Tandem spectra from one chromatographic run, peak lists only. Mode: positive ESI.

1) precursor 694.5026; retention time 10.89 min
strong (10-100%) | 117.0947, 351.2398, 380.7567, 389.2630, 402.2679, 409.2768, 431.2880, 433.2888, 438.3013, 447.3059, 460.3126, 467.3214, 467.8279, 489.3375, 496.3394, 547.3743, 563.3959, 665.4551

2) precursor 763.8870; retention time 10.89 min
strong (10-100%) | 380.2538, 405.2542, 410.2670, 431.2837, 439.2916, 446.3009, 467.3188, 468.3044, 475.3179, 497.3379, 555.3716, 667.4651, 681.4542, 716.1680, 716.5095, 716.8411, 717.1741, 737.5154

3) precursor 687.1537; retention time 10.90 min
strong (10-100%) | 687.1548
weak (0-10%) | 117.0947, 175.1375, 380.2556, 389.2618, 409.2785, 437.2976, 438.3008, 438.8044, 447.3053, 467.3212, 496.3394, 496.8387, 505.3502, 563.3908, 621.4346, 667.8078, 679.4774

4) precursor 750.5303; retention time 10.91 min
strong (10-100%) | 750.5295
weak (0-10%) | 157.1266, 351.2345, 388.2526, 389.2605, 390.2690, 446.2954, 467.3190, 475.3104, 475.8226, 525.3655, 540.8716, 562.3815, 701.4921, 701.8291, 702.1606, 702.4896, 745.5547

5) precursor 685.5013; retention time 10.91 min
strong (10-100%) | 117.0930, 175.1380, 331.2171, 351.2328, 380.2587, 389.2608, 409.2773, 409.7776, 438.2977, 447.3038, 448.3095, 467.3235, 496.3449, 505.3485, 554.3835, 563.3924, 621.4337, 679.4820

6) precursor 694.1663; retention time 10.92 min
strong (10-100%) | 117.0947, 375.2459, 380.2597, 389.2602, 402.2697, 409.2769, 431.2889, 433.2893, 438.3021, 438.7945, 447.3022, 460.3120, 467.3225, 489.3289, 496.3430, 547.3851, 576.4133, 679.4812

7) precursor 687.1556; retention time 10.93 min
strong (10-100%) | 687.1552
weak (0-10%) | 117.0930, 233.1810, 313.2032, 380.2590, 389.2599, 409.2789, 438.3010, 447.3042, 467.3174, 496.3440, 505.3472, 525.3616, 554.3876, 563.3918, 621.4339, 679.4763, 685.4661

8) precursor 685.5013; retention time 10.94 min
strong (10-100%) | 99.0835, 117.0948, 175.1383, 371.2517, 380.2575, 389.2613, 409.2805, 409.7796, 438.2999, 447.3022, 467.3212, 496.3416, 505.3528, 525.3632, 554.3885, 563.3942, 621.4391, 679.4766

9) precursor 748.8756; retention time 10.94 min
strong (10-100%) | 115.0781, 175.1389, 191.1325, 215.1517, 233.1780, 409.2730, 417.2809, 431.2910, 446.2971, 447.2998, 583.4028, 679.4749, 687.1471, 701.4944, 701.8312, 702.1638, 702.5053, 702.8329

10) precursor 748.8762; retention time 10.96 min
strong (10-100%) | 117.0941, 175.1370, 389.2617, 405.2565, 409.2793, 417.2716, 446.2935, 447.3037, 475.3212, 504.8374, 505.3485, 562.3818, 687.1547, 701.4952, 701.8245, 702.1601, 702.4987, 745.8537

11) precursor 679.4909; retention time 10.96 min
strong (10-100%) | 117.0936, 186.1290, 313.2044, 331.2140, 351.2353, 380.2536, 389.2612, 409.2772, 438.3001, 438.8033, 447.3027, 467.3206, 467.8198, 496.3386, 505.3478, 525.3658, 563.3887, 621.4327

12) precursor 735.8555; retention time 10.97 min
strong (10-100%) | 686.8171, 687.1523, 687.4921, 735.8521
weak (0-10%) | 117.0949, 233.1809, 337.2148, 389.2669, 395.2606, 424.2820, 447.3001, 460.3168, 477.3140, 482.3284, 505.3473, 563.3895, 687.8144, 716.5018

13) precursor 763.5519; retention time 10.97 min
strong (10-100%) | 99.0856, 177.1162, 197.1211, 351.2383, 388.2545, 409.2740, 410.2740, 438.2819, 439.2883, 447.3065, 526.3505, 555.3735, 680.4747, 686.8156, 687.1479, 739.4905, 753.5211, 760.1860

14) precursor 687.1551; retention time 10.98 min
strong (10-100%) | 687.1550
weak (0-10%) | 117.0935, 186.1292, 313.2078, 331.2165, 380.2566, 389.2608, 409.2790, 438.2973, 447.3043, 467.3218, 467.8260, 496.3430, 505.3485, 563.3915, 621.4343, 679.4781, 685.4656

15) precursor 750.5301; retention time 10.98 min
strong (10-100%) | 750.5302
weak (0-10%) | 175.1372, 186.1246, 389.2585, 409.7828, 433.2893, 438.2958, 438.7997, 447.3026, 467.3239, 482.3265, 504.3437, 533.3566, 563.3932, 679.4772, 686.8206, 701.8284, 702.1623

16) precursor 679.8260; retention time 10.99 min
strong (10-100%) | 117.0931, 175.1359, 351.2334, 380.2566, 380.7554, 389.2638, 409.2773, 438.2996, 438.8049, 447.3062, 466.3160, 467.3189, 467.8228, 496.3421, 496.8440, 505.3474, 563.3923, 621.4317

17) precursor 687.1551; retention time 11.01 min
strong (10-100%) | 687.1559
weak (0-10%) | 313.2079, 371.2503, 380.2574, 389.2615, 409.2777, 409.7798, 438.3008, 447.3047, 467.3201, 467.8214, 496.3418, 505.3499, 563.3909, 583.4111, 621.4359, 679.4774, 680.4817

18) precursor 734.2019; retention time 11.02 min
strong (10-100%) | 366.2385, 395.2635, 395.7621, 409.2756, 419.2744, 424.2863, 438.2977, 453.3026, 467.3276, 467.8208, 482.3243, 540.8665, 563.3872, 686.8199, 687.1579, 687.4869, 687.8224, 688.1598

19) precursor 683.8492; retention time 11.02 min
strong (10-100%) | 117.0939, 342.2267, 380.2540, 389.2617, 409.2783, 438.2991, 438.8036, 447.3042, 467.3214, 467.8207, 496.3416, 505.3499, 525.3626, 525.8668, 563.3918, 621.4351, 622.4436, 679.4771

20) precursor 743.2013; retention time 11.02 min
strong (10-100%) | 99.0856, 157.1069, 186.1357, 388.2521, 409.2760, 438.3058, 446.3000, 447.3108, 475.3220, 591.3911, 679.4862, 686.8200, 687.1535, 687.4868, 687.8190, 701.4936, 720.8483, 721.1666

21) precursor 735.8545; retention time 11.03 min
strong (10-100%) | 735.8541
weak (0-10%) | 389.2597, 395.2613, 409.2740, 447.3062, 453.3045, 467.3220, 477.3146, 482.3247, 482.8253, 505.3478, 511.3461, 540.3680, 679.4730, 686.8182, 687.1490, 687.4865, 687.8257

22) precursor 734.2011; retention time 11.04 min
strong (10-100%) | 117.0942, 380.2555, 389.2622, 395.2590, 409.2831, 424.2837, 447.3047, 453.8058, 482.3281, 496.3380, 518.3508, 525.3638, 621.4324, 686.8188, 687.1533, 687.4874, 687.8234, 709.4890

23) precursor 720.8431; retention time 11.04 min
strong (10-100%) | 720.8425
weak (0-10%) | 108.0895, 317.1954, 331.2186, 380.2615, 409.2768, 437.2970, 467.8183, 503.3286, 505.3520, 518.8484, 524.8535, 577.4082, 621.4316, 701.4979, 701.8318, 702.4951, 717.1714

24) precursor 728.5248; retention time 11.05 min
strong (10-100%) | 117.0945, 186.1277, 205.1497, 233.1829, 328.2178, 337.2164, 366.2403, 371.2482, 380.2619, 395.2630, 424.2871, 438.3025, 447.3027, 570.3942, 686.8224, 687.1566, 687.4821, 706.4885

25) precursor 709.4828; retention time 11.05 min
strong (10-100%) | 686.8179, 687.1535, 687.4854, 687.8211, 688.1602, 705.8252, 706.1613, 706.5059, 706.8374, 707.1663, 707.4972
weak (0-10%) | 438.2953, 687.0955, 688.4938, 705.0873, 705.7681, 707.5560, 707.9752

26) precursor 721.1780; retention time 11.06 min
strong (10-100%) | 721.1780
weak (0-10%) | 117.0933, 175.1375, 186.1304, 373.2485, 389.2657, 402.2690, 409.2758, 431.2882, 438.2986, 447.3039, 460.3167, 467.3192, 489.3430, 505.3498, 554.3928, 679.4872, 680.4772

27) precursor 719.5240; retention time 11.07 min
strong (10-100%) | 117.0963, 335.2206, 351.2317, 371.2507, 402.2744, 409.7793, 431.2881, 433.2884, 438.2998, 447.3035, 467.3221, 489.3356, 489.8379, 491.3302, 525.3650, 554.8834, 665.4584, 716.8323

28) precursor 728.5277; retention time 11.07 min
strong (10-100%) | 233.1808, 351.7389, 389.2610, 395.2633, 409.2778, 419.2843, 424.7809, 438.2944, 447.2976, 453.8137, 511.3436, 598.9070, 686.8179, 687.1559, 687.4932, 705.5041, 706.8353, 726.4912

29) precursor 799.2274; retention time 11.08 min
strong (10-100%) | 799.2262
weak (0-10%) | 389.2581, 435.2619, 446.2928, 466.8125, 496.3396, 519.3359, 621.4398, 687.1556, 687.4769, 709.4975, 723.5093, 735.5162, 750.1901, 750.5396, 750.8584, 751.5342, 795.5872

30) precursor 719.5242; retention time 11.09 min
strong (10-100%) | 117.0936, 375.2406, 380.2513, 402.2683, 433.2875, 438.3007, 438.8028, 460.3114, 467.3218, 489.3362, 489.8360, 491.3281, 518.3582, 519.3622, 547.3729, 665.4545, 716.5067, 716.8434

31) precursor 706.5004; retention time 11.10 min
strong (10-100%) | 686.8154, 687.1549, 687.4854, 706.4993
weak (0-10%) | 175.1368, 233.1814, 380.2518, 389.2636, 409.7786, 438.7909, 447.3067, 458.3253, 467.3240, 496.8636, 505.3477, 563.3893, 679.4818, 687.8203

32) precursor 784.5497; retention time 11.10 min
strong (10-100%) | 784.5535
weak (0-10%) | 117.0950, 157.1266, 322.2121, 402.7658, 405.2549, 453.3047, 468.3103, 468.8033, 549.3807, 593.4015, 687.1580, 720.8398, 721.4991, 735.5125, 735.8575, 736.1814, 736.5200

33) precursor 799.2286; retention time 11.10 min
strong (10-100%) | 686.8112, 799.2286
weak (0-10%) | 157.1272, 381.7483, 389.2656, 391.2445, 432.2854, 438.3056, 461.3115, 490.3247, 526.8451, 687.1525, 720.8368, 721.5144, 735.4991, 736.5054, 750.2098, 750.5262

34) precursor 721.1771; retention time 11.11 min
strong (10-100%) | 721.1767
weak (0-10%) | 99.0831, 175.1388, 373.2449, 380.2519, 402.2666, 409.2773, 409.7753, 431.2892, 433.2868, 438.3011, 460.3124, 460.8161, 467.3225, 496.3428, 496.8473, 518.3569, 563.3872

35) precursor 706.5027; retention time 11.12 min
strong (10-100%) | 706.5009
weak (0-10%) | 244.1716, 380.2545, 389.2602, 409.2769, 438.3018, 447.3015, 467.3241, 495.3317, 496.3378, 505.3499, 554.3898, 563.3906, 621.4340, 679.4791, 686.8143, 687.1544, 687.8232

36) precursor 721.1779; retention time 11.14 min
strong (10-100%) | 721.1779
weak (0-10%) | 186.1282, 380.2557, 389.2621, 402.7714, 409.2774, 431.2888, 438.7949, 447.3047, 460.3115, 467.3171, 489.3387, 496.3403, 505.3440, 518.3582, 563.3918, 607.4186, 621.4310

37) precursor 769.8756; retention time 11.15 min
strong (10-100%) | 720.8361, 721.1737, 721.5084, 769.8753
weak (0-10%) | 157.1260, 366.2385, 388.7552, 389.2692, 446.8129, 475.3170, 496.3438, 505.3485, 562.3826, 583.4138, 707.1631, 721.8483, 722.1689, 722.5173

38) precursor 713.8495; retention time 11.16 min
strong (10-100%) | 115.0783, 117.0925, 175.1374, 373.2479, 380.2528, 431.2872, 431.7941, 433.2909, 447.3008, 460.3110, 467.3189, 489.8370, 496.3427, 518.3635, 525.3627, 665.4507, 711.2286, 711.4910

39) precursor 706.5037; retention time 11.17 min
strong (10-100%) | 706.5035
weak (0-10%) | 117.0939, 175.1358, 186.1276, 313.2056, 351.2318, 371.2498, 380.2588, 389.2617, 409.2781, 409.7783, 438.2996, 447.3024, 467.3230, 496.3438, 505.3491, 621.4365, 679.4782

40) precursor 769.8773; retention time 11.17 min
strong (10-100%) | 721.5181, 769.8799
weak (0-10%) | 389.2632, 409.2776, 424.2836, 446.2953, 447.3014, 463.3004, 475.3184, 511.8419, 518.3556, 525.3633, 562.8905, 591.4049, 620.4275, 706.5019, 720.8472, 721.1794

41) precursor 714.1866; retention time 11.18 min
strong (10-100%) | 117.0951, 331.2185, 373.2457, 380.2521, 402.2717, 409.2746, 431.2896, 460.3111, 467.3189, 467.8218, 489.3314, 496.3493, 518.3568, 547.3874, 665.4616, 679.4785, 711.2484, 711.4473

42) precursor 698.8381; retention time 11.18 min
strong (10-100%) | 117.0942, 351.2295, 380.2553, 409.2771, 438.3003, 438.7991, 447.3041, 467.3212, 496.3416, 496.8449, 505.3495, 525.3618, 554.8868, 563.3935, 583.4055, 583.9041, 621.4418, 679.4788

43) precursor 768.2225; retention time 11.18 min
strong (10-100%) | 115.0769, 186.1289, 233.1819, 388.2524, 417.2740, 438.3033, 446.2941, 467.3229, 475.3208, 504.3441, 525.3699, 533.3587, 534.3611, 706.1685, 720.8425, 721.1751, 721.5165, 721.8498

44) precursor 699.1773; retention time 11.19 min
strong (10-100%) | 87.0455, 117.0940, 313.2085, 351.2342, 380.2572, 380.7607, 389.2640, 400.2713, 409.2762, 429.2950, 438.3008, 438.7975, 447.3062, 467.3205, 496.3404, 505.3482, 563.3958, 679.4787

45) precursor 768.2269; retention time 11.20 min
strong (10-100%) | 117.0944, 157.1273, 186.1291, 388.2542, 419.2766, 424.2815, 431.2907, 446.2971, 447.3059, 460.8183, 475.3157, 533.3624, 679.4811, 720.8431, 721.1780, 721.5135, 721.8483, 722.1780

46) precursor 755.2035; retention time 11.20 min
strong (10-100%) | 706.1721, 706.5027, 706.8389, 707.1744, 755.2042
weak (0-10%) | 117.0945, 233.1812, 366.2401, 409.2799, 409.7998, 424.2809, 467.3204, 482.3281, 511.3489, 666.4592, 707.4989, 735.5139, 736.1870

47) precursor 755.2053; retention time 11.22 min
strong (10-100%) | 706.1667, 706.5067, 706.8424, 707.1721, 755.2044
weak (0-10%) | 186.1283, 215.1526, 342.7304, 357.2413, 447.3077, 453.3014, 453.7934, 467.3195, 473.3164, 496.3427, 511.3562, 511.8458, 707.8290

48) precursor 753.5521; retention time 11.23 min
strong (10-100%) | 357.2386, 380.2551, 395.2650, 424.7793, 438.3058, 505.3549, 511.3551, 540.3720, 679.4897, 706.1690, 706.5032, 706.8410, 707.1711, 709.4924
weak (0-10%) | 547.8819, 707.5070, 750.5629, 750.8649

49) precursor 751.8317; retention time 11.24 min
strong (10-100%) | 157.1251, 371.2520, 380.7584, 409.2795, 419.2736, 438.2986, 447.3064, 453.3089, 482.3279, 496.3451, 540.3773, 540.8746, 706.1676, 706.5043, 706.8392, 707.1708, 707.5051, 737.5309

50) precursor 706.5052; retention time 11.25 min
strong (10-100%) | 706.5060
weak (0-10%) | 186.1301, 371.2527, 380.2550, 389.2620, 409.2793, 438.3011, 438.8023, 447.3069, 467.3239, 467.8247, 496.3450, 496.8543, 505.3482, 525.3661, 563.3939, 621.4382, 679.4795

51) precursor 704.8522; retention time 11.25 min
strong (10-100%) | 117.0952, 175.1372, 313.2077, 380.2575, 389.2637, 409.2789, 438.3005, 447.3069, 467.3233, 467.8260, 496.3456, 496.8476, 505.3501, 525.3632, 563.3942, 583.4083, 621.4352, 679.4802

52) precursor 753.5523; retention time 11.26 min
strong (10-100%) | 361.2344, 380.2592, 389.2637, 409.2767, 409.7811, 424.2811, 438.3059, 453.3067, 467.3231, 482.8248, 511.3465, 540.3705, 706.1699, 706.5032, 706.8362, 707.1697, 707.5069, 737.5266

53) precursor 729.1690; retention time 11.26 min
strong (10-100%) | 706.1694, 706.5057, 706.8376, 707.1698, 707.5052, 725.8516, 726.1837, 726.8377
weak (0-10%) | 157.1274, 262.1384, 389.2643, 467.3209, 511.8700, 554.3711, 706.0721, 707.0550, 725.5124, 726.5073

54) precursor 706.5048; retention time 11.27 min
strong (10-100%) | 706.5049
weak (0-10%) | 117.0949, 351.2339, 371.2517, 380.2561, 389.2624, 409.2795, 438.3008, 438.7998, 447.3057, 467.3215, 496.3436, 505.3508, 525.3661, 554.3903, 563.3947, 621.4372, 679.4817

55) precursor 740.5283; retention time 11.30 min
strong (10-100%) | 467.3227, 740.5287
weak (0-10%) | 117.0933, 233.1812, 373.2448, 393.2731, 431.8144, 438.2990, 447.3070, 505.3560, 518.3596, 525.3602, 525.8718, 576.3903, 621.4378, 721.1757, 721.5029, 737.5243

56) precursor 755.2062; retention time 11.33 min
strong (10-100%) | 755.2067
weak (0-10%) | 117.0952, 233.1891, 337.2162, 395.2598, 438.2996, 453.3040, 467.3270, 482.3261, 496.3473, 511.3485, 563.3932, 598.4219, 706.1652, 706.5062, 706.8419, 707.1729, 707.5187

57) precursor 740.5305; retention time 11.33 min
strong (10-100%) | 740.5292
weak (0-10%) | 302.2137, 373.2507, 375.2486, 389.2636, 402.2778, 438.3051, 447.3089, 460.3137, 489.3393, 491.3351, 496.3427, 496.8439, 518.3633, 547.3890, 549.3893, 721.1758, 723.5149

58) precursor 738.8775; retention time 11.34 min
strong (10-100%) | 87.0461, 177.1239, 380.2609, 402.2751, 409.2777, 431.2913, 438.3051, 447.3028, 467.3345, 489.3392, 496.3462, 547.3891, 621.4380, 679.4890, 723.5109, 735.8517, 736.1837, 736.7610

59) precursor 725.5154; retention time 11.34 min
strong (10-100%) | 117.0954, 389.2676, 640.4679, 679.4789, 706.1703, 706.5051, 706.8387, 707.1795, 721.8500, 725.5162
weak (0-10%) | 99.0829, 267.1788, 313.2072, 409.2799, 496.8405, 553.3769, 583.4041, 722.1796

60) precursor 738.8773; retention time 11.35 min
strong (10-100%) | 186.1309, 208.1405, 313.2107, 344.2248, 389.2609, 431.2872, 433.2921, 438.2991, 447.3073, 460.3116, 467.3271, 489.8521, 518.3600, 621.4430, 665.4687, 679.4845, 736.7670, 737.0122

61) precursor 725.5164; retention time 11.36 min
strong (10-100%) | 706.1703, 706.5045, 706.8361, 725.5197
weak (0-10%) | 87.0461, 117.0938, 331.2185, 351.2357, 389.2648, 409.2798, 409.7794, 447.3070, 467.3244, 496.3502, 496.8389, 525.3711, 554.3910, 583.4096

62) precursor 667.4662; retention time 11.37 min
strong (10-100%) | 255.0610, 352.2199, 366.2387, 380.2569, 407.2492, 409.2858, 419.2776, 438.2983, 461.2978, 504.3523, 525.8587, 545.4260, 563.3860, 569.4042, 599.9307, 607.4136, 639.4190, 667.4669

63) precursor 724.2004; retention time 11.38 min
strong (10-100%) | 186.1316, 331.2200, 351.7348, 380.2567, 389.2597, 409.2826, 409.7791, 438.8067, 495.8379, 496.3444, 505.3497, 525.3652, 554.3939, 554.8882, 621.4379, 679.4814, 721.1783, 721.5112

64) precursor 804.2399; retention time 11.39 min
strong (10-100%) | 371.7626, 395.2733, 409.2839, 409.7860, 439.8006, 468.3170, 475.3284, 504.3404, 724.8331, 740.1860, 741.1952, 745.6345, 754.8616, 755.2076, 755.5394, 755.8723, 789.2928, 804.2421

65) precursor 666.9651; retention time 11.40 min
strong (10-100%) | 158.9735, 174.0838, 334.6852, 367.7793, 380.2510, 402.2653, 405.2623, 406.9404, 424.2824, 429.1823, 477.2200, 519.3346, 523.0133, 599.4041, 629.8415, 648.4368, 663.4532, 666.9642

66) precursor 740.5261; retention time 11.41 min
strong (10-100%) | 740.5277
weak (0-10%) | 380.2521, 389.2625, 402.2693, 431.2906, 433.2930, 438.3041, 447.3023, 460.3144, 489.3333, 489.8481, 496.8439, 505.3513, 518.3565, 563.3918, 621.4324, 723.5057, 737.5283

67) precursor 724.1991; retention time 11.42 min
strong (10-100%) | 117.0950, 175.1383, 380.2567, 389.2588, 409.2770, 409.7833, 438.2991, 447.3037, 467.3187, 467.8206, 496.3412, 505.3502, 525.3632, 554.3874, 563.3911, 621.4350, 679.4860, 680.4803

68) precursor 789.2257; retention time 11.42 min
strong (10-100%) | 373.2498, 447.3062, 540.8761, 740.1953, 740.5283, 740.8655, 741.1914, 789.2263
weak (0-10%) | 117.0975, 143.0963, 233.8239, 247.8381, 504.8451, 518.8414, 679.4802, 704.8243, 725.5337, 726.1813

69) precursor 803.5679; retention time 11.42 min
strong (10-100%) | 410.2673, 725.8437, 756.1891, 803.5684
weak (0-10%) | 361.2326, 410.7750, 446.3010, 468.3188, 507.3301, 547.8766, 562.3793, 613.4268, 706.1445, 725.5085, 726.1772, 754.8721, 755.5366, 801.8990

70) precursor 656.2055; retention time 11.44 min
strong (10-100%) | 99.0818, 102.0703, 151.0908, 328.2380, 357.2331, 380.7577, 409.7711, 417.2820, 422.2923, 459.3018, 475.3153, 487.0793, 505.3334, 509.8516, 566.3655, 576.3986, 599.4103, 656.2086

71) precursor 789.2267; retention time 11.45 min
strong (10-100%) | 740.1893, 740.5218, 740.8631, 789.2285
weak (0-10%) | 99.0810, 133.0934, 213.0200, 409.7792, 416.2677, 417.2792, 431.2880, 446.2971, 446.8063, 447.3022, 475.8224, 511.3476, 620.9402, 741.2057

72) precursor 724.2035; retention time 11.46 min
strong (10-100%) | 117.0945, 186.1301, 331.2221, 351.2354, 380.2608, 389.2650, 409.2813, 438.3016, 447.3086, 467.3256, 467.8303, 496.3455, 505.3528, 525.3696, 554.3905, 563.3923, 621.4382, 679.4816

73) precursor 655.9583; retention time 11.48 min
strong (10-100%) | 99.0823, 185.1181, 185.1452, 313.2164, 315.2216, 367.7342, 382.2430, 391.9311, 403.2634, 459.3256, 465.2799, 475.3224, 496.8524, 504.3563, 512.3424, 528.0320, 583.4070, 655.9498

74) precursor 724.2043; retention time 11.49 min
strong (10-100%) | 380.2594, 389.2640, 409.2807, 409.7856, 438.3033, 438.8037, 447.3083, 467.3243, 467.8282, 496.3485, 496.8449, 505.3530, 525.3688, 525.8705, 554.3923, 563.3964, 621.4423, 679.4835

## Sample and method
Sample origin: Mus musculus
Acquired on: maXis
Method: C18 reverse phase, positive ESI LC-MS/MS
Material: feces
Treatment: drinking water only (control)
Treatment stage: Post-treatment
Time: day after treatment: d16
